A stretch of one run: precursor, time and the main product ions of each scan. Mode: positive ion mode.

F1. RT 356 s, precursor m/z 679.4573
84.0825 13
88.9503 14
117.0969 14
184.0749 14
376.6702 15
405.2321 14
419.2122 13
425.2411 14
642.0967 13
679.4543 100

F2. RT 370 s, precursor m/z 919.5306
184.0805 79
304.1896 58
407.8698 67
437.1993 62
529.3038 57
610.9865 58
699.3889 84
717.4182 79
770.4223 100
787.0129 58

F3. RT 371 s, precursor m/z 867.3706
166.0540 4
336.9769 4
437.1873 7
453.1675 100
454.1697 26
455.1670 16
455.2305 4
456.1755 5
457.2605 4
535.5418 4

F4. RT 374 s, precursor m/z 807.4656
104.1036 6
390.2311 6
393.2646 7
394.2762 11
437.1917 100
437.3013 6
438.1985 35
438.2617 7
440.2027 9
586.3278 6

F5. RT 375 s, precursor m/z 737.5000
177.0978 9
216.9146 10
300.2808 10
307.1644 12
391.8432 9
393.2571 9
437.1924 24
438.1973 13
727.5774 9
737.4986 100

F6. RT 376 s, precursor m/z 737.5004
176.1441 12
188.1235 9
259.0892 9
301.1459 9
335.0744 9
375.1363 10
435.0822 9
437.1961 15
578.9912 9
737.5048 100

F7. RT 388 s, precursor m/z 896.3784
184.0760 6
339.1919 7
522.2601 7
579.1354 7
614.1852 9
615.1886 5
616.1767 100
617.1771 37
618.1943 10
692.1696 5

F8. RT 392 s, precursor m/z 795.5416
117.0912 20
175.1508 14
181.0907 13
184.0721 26
430.4011 13
457.0548 14
515.1890 14
678.3841 13
777.4548 13
795.5411 100

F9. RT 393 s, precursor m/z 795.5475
119.0496 11
439.2720 12
441.2530 18
449.3196 11
457.1827 12
495.2449 12
656.2073 11
690.1592 12
739.3893 11
795.5420 100

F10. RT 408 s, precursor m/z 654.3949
125.0014 11
184.0748 91
186.0927 10
361.0494 11
507.3211 15
557.1653 14
614.1719 12
616.1771 100
616.3018 13
617.1827 44

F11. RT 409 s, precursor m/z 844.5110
104.1087 30
117.0932 15
184.0736 36
459.2490 23
496.3405 12
518.3219 100
519.3242 25
520.3287 12
536.6815 12
616.1738 12

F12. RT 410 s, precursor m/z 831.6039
104.1073 26
184.0746 12
233.1773 15
291.2231 11
441.2504 15
460.2470 12
517.8148 11
518.3207 100
519.3285 36
520.3176 17

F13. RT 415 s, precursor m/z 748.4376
120.8697 13
184.0746 100
185.0796 20
319.2127 15
391.2296 14
513.2060 13
515.1713 13
546.0999 15
714.4279 13
746.4041 19

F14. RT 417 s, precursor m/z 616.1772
88.0435 6
171.1180 6
178.1180 6
184.0736 21
215.0306 6
301.1706 6
341.2209 6
557.1664 48
558.1653 11
616.1791 100

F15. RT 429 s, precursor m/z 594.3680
87.1021 7
184.0746 100
185.0759 10
186.0843 7
186.1149 12
192.1088 6
242.2841 19
411.3131 7
453.3144 38
454.3235 8

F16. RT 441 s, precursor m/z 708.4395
184.0749 100
185.0811 19
237.0164 15
354.2558 16
417.1311 15
533.3815 14
566.5604 15
567.4219 13
688.3757 14
706.4117 25

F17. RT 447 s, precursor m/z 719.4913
85.1028 19
165.0915 18
167.9809 18
184.0748 100
185.0772 15
341.2162 21
380.2475 18
395.2766 16
717.3947 16
719.4882 91

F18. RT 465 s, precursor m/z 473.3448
123.0540 6
124.9990 11
184.0746 6
301.1497 6
338.2188 6
355.1807 7
402.1212 6
419.2899 9
429.2724 7
473.3450 100

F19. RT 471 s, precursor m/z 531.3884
134.0892 11
174.1501 12
189.1338 10
193.0854 14
230.2924 11
233.1124 10
258.1144 11
365.1854 17
383.9935 10
531.3875 100

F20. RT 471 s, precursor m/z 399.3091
111.1200 17
129.0685 14
133.1013 22
184.0777 15
189.1119 14
199.1455 14
246.0837 13
265.1850 12
296.2848 12
399.3064 100

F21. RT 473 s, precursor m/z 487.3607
164.9262 10
173.0605 9
184.0723 9
194.1198 9
204.0678 8
205.1255 8
311.2576 8
427.2317 9
485.7925 10
487.3601 100

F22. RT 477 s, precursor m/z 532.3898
117.0936 58
149.1310 35
166.0899 35
196.0941 43
197.0975 35
289.2444 35
290.2089 57
371.2160 44
485.2497 38
532.3909 100

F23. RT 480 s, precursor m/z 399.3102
81.0679 16
113.0604 13
118.0799 16
131.0839 13
154.0946 15
184.0732 20
227.1747 15
296.2934 28
337.2031 15
399.3116 100

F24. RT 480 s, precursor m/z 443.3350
78.0468 10
118.0907 9
123.1179 11
165.0514 9
182.1168 9
184.0713 11
257.0138 8
283.2846 11
387.3273 10
443.3348 100

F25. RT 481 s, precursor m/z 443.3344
132.1032 13
151.1477 10
166.9902 11
299.1315 14
302.1681 11
305.1645 12
334.1692 12
354.2446 11
355.1506 10
443.3316 100

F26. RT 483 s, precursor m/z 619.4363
81.0750 15
178.1337 18
184.0765 16
239.2282 17
308.2176 15
483.7924 17
601.2668 16
616.1709 18
617.1805 20
619.4423 100

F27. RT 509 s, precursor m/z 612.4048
123.0450 17
134.0891 19
137.1075 20
175.1369 19
186.1286 29
215.1409 29
281.1417 17
372.1429 20
595.4505 22
612.3967 100

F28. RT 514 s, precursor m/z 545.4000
81.0678 13
151.0842 14
191.0329 17
205.1967 15
215.0963 12
219.1306 12
267.1340 14
430.9334 12
542.7186 13
545.4013 100

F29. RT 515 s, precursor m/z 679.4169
184.0747 5
267.0302 3
268.1325 3
286.7951 3
321.2416 3
324.1945 4
333.2397 4
349.2732 3
404.2247 3
679.4172 100

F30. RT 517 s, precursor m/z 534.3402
164.0798 9
193.1213 8
222.1106 9
335.2174 10
422.2142 44
476.2912 10
478.2664 11
490.0695 11
531.3926 12
534.3391 100

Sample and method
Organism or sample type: Mus musculus
Acquired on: maXis
Method: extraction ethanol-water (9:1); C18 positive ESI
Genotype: germ free
Health: healthy
Sex: female
Extract: ethanol-water (9:1)
Study: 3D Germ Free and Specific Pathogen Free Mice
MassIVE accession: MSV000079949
